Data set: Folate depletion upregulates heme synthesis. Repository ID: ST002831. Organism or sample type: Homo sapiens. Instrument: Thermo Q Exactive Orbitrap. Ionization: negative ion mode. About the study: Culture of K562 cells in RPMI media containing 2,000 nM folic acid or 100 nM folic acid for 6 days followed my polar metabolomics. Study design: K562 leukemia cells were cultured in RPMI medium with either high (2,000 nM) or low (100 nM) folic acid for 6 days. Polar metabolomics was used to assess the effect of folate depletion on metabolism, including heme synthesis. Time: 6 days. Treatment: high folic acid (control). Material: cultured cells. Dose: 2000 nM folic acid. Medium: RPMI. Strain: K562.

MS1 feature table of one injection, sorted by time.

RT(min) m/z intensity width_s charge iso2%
7.22 131.046 1.7e5 13 - -
7.22 391.571 1.4e5 16 - -
7.22 348.057 1.3e5 14 - -
7.22 114.051 9.7e4 9 - -
7.22 316.067 9.7e4 23 - -
7.22 164.992 8.7e4 13 - -
7.22 257.067 8.6e4 41 - -
7.22 171.030 8.1e4 26 - -
7.22 103.999 7.9e4 39 - -
7.24 358.078 7.7e4 16 - -
7.26 172.025 5.0e5 26 - -
7.26 239.019 4.2e5 13 1 -
7.26 261.025 3.9e5 13 1 -
7.26 297.073 2.4e5 13 - -
7.26 307.067 2.1e5 15 - -
7.26 364.081 2.0e5 15 1 -
7.26 274.057 1.8e5 16 - -
7.26 305.051 1.5e5 35 - -
7.26 220.046 1.5e5 13 - -
7.26 229.035 1.5e5 15 - -
7.26 120.070 1.3e5 13 - -
7.26 251.019 1.2e5 13 - -
7.26 188.020 1.2e5 13 - -
7.26 175.036 1.1e5 15 - -
7.26 284.041 1.0e5 20 - -
7.26 375.094 8.5e4 26 - -
7.26 242.067 8.0e4 38 - -
7.27 352.088 3.3e5 45 1 9
7.27 275.088 2.0e5 13 - -
7.27 230.030 1.2e5 13 - -
7.29 237.015 5.2e5 10 1 -
7.29 323.062 5.0e5 15 1 -
7.29 293.051 4.2e5 12 1 11
7.29 215.067 4.0e5 22 - -
7.29 346.042 2.7e5 14 - -
7.29 237.124 2.5e5 52 1 -
7.29 388.089 1.8e5 11 1 -
7.29 216.051 1.3e5 41 - -
7.29 326.052 1.1e5 15 1 -
7.29 201.052 1.1e5 24 - -
7.29 176.056 9.7e4 11 - -
7.29 261.061 9.3e4 24 - -
7.29 240.051 8.4e4 26 - -
7.29 276.036 8.4e4 14 - -
7.33 111.020 4.5e5 11 - -
7.33 169.025 2.6e5 22 - -
7.33 176.020 2.2e5 13 - -
7.33 246.062 2.1e5 13 - -
7.33 333.046 1.9e5 13 1 -
7.33 125.036 1.8e5 19 - -
7.33 305.015 1.8e5 10 - -
7.33 268.046 1.4e5 18 - -
7.33 227.020 1.2e5 11 - -
7.33 248.058 1.1e5 6 - -
7.33 271.057 8.9e4 17 - -
7.33 221.047 8.2e4 5 - -
7.33 158.009 8.1e4 15 - -
7.35 249.042 3.2e5 6 - -
7.35 337.037 1.2e5 8 - -
7.35 249.025 1.0e5 11 - -
7.35 457.110 9.8e4 14 1 -
7.36 217.035 6.6e5 15 - -
7.36 265.073 6.3e5 7 1 -
7.36 189.021 4.5e5 11 - -
7.36 304.981 2.9e5 7 1 -
7.36 286.970 2.0e5 6 - -
7.36 264.077 1.7e5 7 - -
7.36 185.057 1.5e5 19 - -
7.36 359.090 1.3e5 7 1 -
7.36 133.014 1.2e5 15 - -
7.40 207.997 2.0e5 32 - -
7.40 420.145 1.2e5 27 1 -
7.44 153.019 7.4e5 15 - -
7.44 151.061 5.5e5 17 - -
7.44 91.022 1.9e5 85 - -
7.44 204.087 1.5e5 19 - -
7.44 183.041 1.5e5 19 - -
7.44 219.049 1.0e5 11 - -
7.44 222.039 9.5e4 6 - -
7.47 104.990 6.7e5 9 - -
7.47 219.020 6.2e5 22 - -
7.47 105.013 4.6e5 11 - -
7.47 219.023 4.5e5 19 - -
7.47 145.012 2.2e5 15 - -
7.47 307.080 2.1e5 11 - -
7.47 308.074 1.9e5 11 1 45
7.47 119.035 1.8e5 13 - -
7.47 237.545 1.8e5 10 - -
7.47 237.004 1.6e5 19 - -
7.47 163.040 1.3e5 13 - -
7.47 218.945 1.2e5 19 - -
7.47 108.027 1.0e5 13 - -
7.47 229.046 9.4e4 12 - -
7.47 383.122 9.0e4 9 - -
7.47 168.082 8.4e4 43 - -
7.51 105.024 7.6e5 13 - -
7.51 105.048 5.6e5 13 - -
7.51 105.031 4.5e5 11 - -
7.51 190.094 4.2e5 17 - -
7.51 105.025 3.5e5 15 - -
7.51 105.007 2.9e5 11 - -
7.51 202.048 2.6e5 17 - -
7.51 275.040 2.3e5 18 1 -
7.51 103.004 2.1e5 15 - -
7.51 211.046 1.1e5 9 - -
7.51 328.058 1.0e5 13 - -
7.51 248.992 1.0e5 8 - -
7.51 186.087 9.0e4 15 - -
7.54 330.979 6.2e5 18 - -
7.54 72.993 4.9e5 17 - -
7.54 422.124 3.6e5 13 1 -
7.54 254.001 2.4e5 9 - -
7.54 149.045 2.4e5 19 - -
7.54 351.075 2.3e5 24 1 -
7.54 241.018 2.2e5 13 - -
7.54 476.098 2.2e5 13 - -
7.54 196.025 2.2e5 19 - -
7.54 164.986 1.4e5 24 - -
7.54 146.975 1.4e5 24 - -
7.54 255.006 1.1e5 12 - -
7.54 160.977 1.0e5 17 - -
7.58 234.991 6.3e5 12 - -
7.58 131.015 2.5e5 22 - -
7.58 219.017 1.9e5 19 - -
7.58 219.119 1.2e5 9 - -
7.62 318.046 4.0e5 18 1 -
7.62 297.009 2.1e5 27 - -
7.62 101.005 9.3e4 17 - -
7.62 263.058 8.8e4 14 - -
7.65 191.020 4.2e5 24 - -
7.65 304.981 2.1e5 14 1 -
7.65 328.079 1.8e5 20 1 -
7.65 168.030 1.7e5 30 - -
7.65 159.030 1.1e5 35 - -
7.65 388.052 9.1e4 20 - -
7.67 305.051 1.9e5 17 - -
7.69 229.035 4.2e5 22 1 -
7.69 305.032 1.6e5 15 1 -
7.69 187.072 1.2e5 13 - -
7.69 218.067 1.0e5 11 - -
7.69 101.024 9.0e4 28 - -
7.69 184.025 8.5e4 30 - -
7.69 122.967 8.2e4 28 - -
7.69 325.068 7.8e4 16 - -
7.72 85.029 2.8e5 17 - -
7.72 127.040 2.5e5 17 - -
7.72 173.009 2.2e5 17 - -
7.72 346.046 1.3e5 9 - -
7.72 303.036 1.1e5 29 - -
7.72 143.018 1.1e5 24 - -
7.72 220.179 1.0e5 10 - -
7.72 294.083 8.7e4 19 - -
7.74 347.043 5.2e5 12 1 -
7.74 467.068 1.1e5 11 1 -
7.76 245.030 6.1e5 13 1 -
7.76 128.035 5.4e5 13 - -
7.76 316.067 4.3e5 10 1 -
7.76 304.048 3.0e5 15 - -
7.76 102.056 2.4e5 13 - -
7.76 337.004 2.1e5 10 1 -
7.76 172.025 2.0e5 35 - -
7.76 286.970 2.0e5 13 - -
7.76 376.052 1.7e5 9 - -
7.76 338.050 1.7e5 11 - -
7.76 157.530 1.7e5 13 - -
7.76 181.014 1.5e5 35 - -
7.76 215.020 1.5e5 20 - -
7.76 388.089 1.4e5 13 - -
7.76 145.051 1.4e5 15 - -
7.76 189.040 1.2e5 17 - -
7.76 306.046 1.1e5 16 - -
7.76 405.031 1.1e5 10 - -
7.76 101.061 1.0e5 85 - -
7.76 200.056 1.0e5 28 - -
7.76 96.009 9.6e4 26 - -
7.76 142.999 9.2e4 17 - -
7.76 115.004 9.0e4 22 - -
7.76 234.062 8.5e4 24 - -
7.76 272.088 8.3e4 15 - -
7.76 115.040 8.2e4 30 - -
7.76 98.025 8.2e4 37 - -
7.76 616.087 8.1e4 24 - -
7.76 303.052 8.0e4 13 - -
7.78 347.055 1.6e5 15 - -
7.80 175.025 4.3e5 28 - -
7.80 254.697 3.8e5 12 3 -
7.80 403.061 3.0e5 24 - -
7.80 151.996 2.0e5 26 - -
7.80 272.041 1.7e5 17 - -
7.80 427.099 9.2e4 16 - -
7.80 375.057 7.9e4 27 - -
7.82 344.026 1.7e5 19 1 -
7.82 316.048 9.1e4 15 - -
7.82 257.066 7.7e4 26 - -
7.83 808.122 6.0e5 13 1 9
7.83 355.031 4.2e5 14 - -
7.83 170.009 3.6e5 26 - -
7.83 198.041 3.1e5 26 - -
7.83 297.073 2.6e5 15 1 -
7.83 404.056 2.1e5 14 2 -
